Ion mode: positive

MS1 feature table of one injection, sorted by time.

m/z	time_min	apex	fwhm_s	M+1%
540.255	5.05	1.6e1	4	-
131.087	5.07	1.2e1	2	-
716.246	5.07	6.1e0	4	-
187.961	5.07	5.1e0	4	-
110.022	5.07	1.3e1	8	-
580.154	5.07	1.0e1	4	-
579.175	5.08	3.9e1	4	-
115.968	5.08	1.7e1	11	-
171.997	5.08	1.1e1	5	-
158.004	5.09	1.5e1	4	-
145.926	5.09	9.1e0	5	-
117.965	5.09	6.1e0	5	-
351.077	5.10	2.4e1	4	-
307.110	5.11	2.6e1	3	-
177.057	5.11	2.0e1	2	-
145.051	5.11	1.7e1	5	-
113.016	5.11	6.1e0	5	-
111.983	5.12	1.7e1	5	-
371.191	5.12	5.1e0	6	-
186.959	5.13	4.2e1	13	-
552.266	5.13	3.4e1	4	-
111.986	5.14	2.2e1	8	-
640.195	5.16	2.2e1	4	-
110.017	5.17	1.7e1	7	-
117.940	5.17	9.9e0	5	-
589.177	5.17	5.3e0	3	-
143.958	5.18	1.1e1	6	-
114.968	5.18	1.1e1	5	-
607.176	5.18	2.2e1	5	-
297.236	5.18	1.9e1	2	-
102.014	5.19	7.1e0	6	-
115.965	5.20	1.4e1	4	-
323.132	5.20	7.1e0	5	-
111.522	5.21	8.1e0	4	-
209.158	5.22	3.8e1	3	-
241.886	5.22	7.7e0	7	-
182.977	5.23	1.6e1	8	-
449.108	5.23	1.1e1	4	-
171.987	5.23	8.2e0	4	-
550.252	5.24	2.0e1	4	-
